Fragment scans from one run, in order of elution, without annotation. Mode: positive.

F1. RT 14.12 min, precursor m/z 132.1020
86.0947: 9999
88.0063: 3176
97.0105: 2364
100.0138: 1756
107.0103: 1554
111.0168: 3852
119.0261: 2634
120.0222: 1959
121.9650: 4797
132.0998: 5610

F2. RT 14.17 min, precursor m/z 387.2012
216.9220: 786
222.9818: 484
249.9148: 403
283.1671: 1069
284.1235: 565
341.1927: 544
342.2010: 846
362.6992: 484
385.2598: 4194
387.1995: 9999

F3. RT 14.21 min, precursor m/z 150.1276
80.9500: 1225
91.0516: 390
133.9296: 724
134.0939: 613
135.1023: 835
150.1261: 9999

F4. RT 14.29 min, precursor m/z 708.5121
495.2704: 4387
551.3331: 3283
607.3898: 3830
663.4543: 4816
705.4705: 5283
705.8023: 4775
706.1467: 9384
706.4820: 9999
706.8280: 6186
708.5164: 5000

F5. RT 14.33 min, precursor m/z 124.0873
82.0656: 105
124.0872: 9999

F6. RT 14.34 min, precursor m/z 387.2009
80.9480: 1811
82.9433: 540
206.9208: 854
218.9196: 1289
319.0455: 644
341.1914: 784
368.9431: 488
385.2181: 540
385.2577: 3693
387.1983: 9999

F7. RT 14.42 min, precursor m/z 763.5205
101.0718: 9999
184.0740: 9023
705.4740: 1041
705.8016: 681
706.8044: 441
760.4816: 1482
760.5279: 674
760.5817: 2768
761.5002: 693
761.5936: 2093

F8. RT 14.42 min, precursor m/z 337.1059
80.9362: 1204
155.1829: 1095
162.9378: 839
190.9000: 1022
190.9725: 839
266.9351: 949
296.3235: 1350
335.1938: 985
335.2285: 949
337.1089: 9999

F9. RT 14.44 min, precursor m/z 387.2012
80.9482: 1084
112.0737: 401
184.8961: 520
216.9216: 1025
341.2040: 609
359.2075: 490
385.1580: 639
385.2576: 3520
385.2988: 965
387.1973: 9999

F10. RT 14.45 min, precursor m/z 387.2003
135.0054: 669
184.8908: 612
218.9167: 1033
239.1586: 631
251.0785: 535
341.1955: 1529
366.9744: 688
385.2185: 822
385.2569: 3403
387.1977: 9999

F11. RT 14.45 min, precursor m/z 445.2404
80.9460: 1095
87.0437: 716
169.0908: 695
216.9276: 652
341.1956: 905
357.1943: 463
360.0574: 526
399.2377: 821
443.2979: 779
445.2421: 9999

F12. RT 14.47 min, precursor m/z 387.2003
80.9450: 1784
184.8895: 602
216.9200: 1053
222.9795: 538
252.1194: 602
284.8589: 516
341.2542: 645
385.2585: 5507
385.2997: 1011
387.2006: 9999

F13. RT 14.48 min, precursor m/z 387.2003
190.9048: 993
197.1153: 804
218.9168: 945
239.2159: 733
282.0274: 756
341.2018: 1300
384.7040: 804
385.2571: 2954
385.3099: 2198
387.2016: 9999

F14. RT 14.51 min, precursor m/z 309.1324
80.9446: 2649
104.9866: 1239
138.9078: 1581
140.9004: 726
211.0879: 1965
226.9425: 812
240.9729: 769
270.2831: 1111
307.1222: 1752
309.1299: 9999

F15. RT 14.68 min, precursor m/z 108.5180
87.0073: 4045
88.0033: 1727
92.9483: 1182
93.0564: 909
97.0116: 4636
98.0154: 9999
101.0738: 1455
105.0151: 1318
106.0161: 3408

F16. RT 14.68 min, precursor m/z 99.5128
79.9919: 604
87.0057: 1372
87.9563: 604
88.0039: 4697
89.0017: 1999
92.9471: 1698
94.0790: 744
96.0106: 744
97.0104: 9999
98.0083: 3186

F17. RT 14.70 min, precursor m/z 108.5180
77.9922: 742
85.0070: 1716
86.0036: 784
87.0050: 6972
90.9479: 1102
95.0123: 1822
96.0101: 8813
97.0083: 2224
98.0130: 9999
105.0124: 2033

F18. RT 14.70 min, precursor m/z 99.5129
77.9976: 287
82.9967: 240
87.0053: 2319
88.0022: 1008
89.0024: 528
91.0063: 209
96.0093: 1512
97.0103: 9999
97.0533: 388
98.0087: 1280

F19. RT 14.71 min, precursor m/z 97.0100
86.0076: 3837
87.0045: 8954
88.0021: 4070
95.0136: 3722
97.0130: 9999

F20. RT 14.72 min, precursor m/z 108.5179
78.0001: 1160
85.0069: 473
86.0071: 2276
87.0044: 9999
88.0041: 881
95.0124: 505
96.0097: 4521
97.0098: 548
98.0132: 2512
105.0148: 483

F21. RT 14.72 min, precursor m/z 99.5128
79.0012: 622
79.0171: 483
87.0044: 4433
88.0036: 3122
88.0238: 732
89.0023: 608
95.9729: 428
96.0098: 5371
97.0103: 9999
98.0062: 1478

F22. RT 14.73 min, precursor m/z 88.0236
75.9449: 2715
77.0028: 5000
78.0001: 6002
82.9977: 5571
86.0067: 9999

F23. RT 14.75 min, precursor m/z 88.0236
77.9996: 3970
81.9969: 4116
86.0060: 9999

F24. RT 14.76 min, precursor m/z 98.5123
74.9511: 303
78.9992: 334
82.9920: 334
86.0060: 1045
87.0045: 8002
88.0052: 763
90.9463: 303
95.0131: 481
96.0098: 9999
97.0113: 2445

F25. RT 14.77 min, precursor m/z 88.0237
84.0025: 2588
86.0093: 9999

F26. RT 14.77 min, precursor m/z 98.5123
77.9992: 437
79.9259: 253
86.0067: 754
87.0042: 8315
88.0034: 361
90.9479: 950
95.0131: 938
95.0313: 348
96.0098: 9999
97.0099: 1704

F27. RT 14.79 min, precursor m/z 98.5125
77.9994: 470
86.0051: 419
87.0046: 9999
87.0993: 182
88.0043: 186
90.0061: 356
90.9487: 522
95.0117: 637
96.0097: 9130
97.0098: 743

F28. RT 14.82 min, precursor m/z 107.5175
86.0047: 8725
87.0030: 1631
95.0144: 9999
95.0884: 851
96.0112: 3474
97.9475: 3759
98.0152: 2057
99.9488: 1418

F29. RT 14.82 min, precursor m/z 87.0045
86.0062: 9999
86.1445: 1319
87.0051: 3440

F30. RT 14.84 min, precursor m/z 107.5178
74.9444: 784
86.0082: 7865
87.0056: 1755
94.0223: 940
95.0126: 9999
96.0098: 5488
98.9406: 659
99.0164: 721
104.0157: 721
105.0141: 1066

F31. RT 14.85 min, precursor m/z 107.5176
84.0185: 1466
86.0061: 9999
87.0056: 3298
88.9810: 1727
93.0211: 1308
95.0122: 8324
96.0110: 1204
98.0148: 1466
105.0165: 1308

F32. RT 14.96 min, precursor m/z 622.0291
185.9540: 600
245.9352: 668
247.9377: 983
274.9355: 600
285.9513: 452
289.9426: 1406
351.9551: 610
393.9686: 521
475.9824: 492
622.0293: 9999

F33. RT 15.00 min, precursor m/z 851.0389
145.9881: 1641
175.9921: 2204
212.9214: 2051
543.9647: 2615
563.9717: 2153
675.9789: 1794
738.0995: 1692
808.0141: 9999
808.1160: 1590
808.9943: 3078

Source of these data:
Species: Mus musculus
Mass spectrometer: maXis
Preparation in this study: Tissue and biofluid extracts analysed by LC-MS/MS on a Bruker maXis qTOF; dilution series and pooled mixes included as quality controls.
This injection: treatment: poly I:C, no Streptococcus; material: fetal intestine
Study: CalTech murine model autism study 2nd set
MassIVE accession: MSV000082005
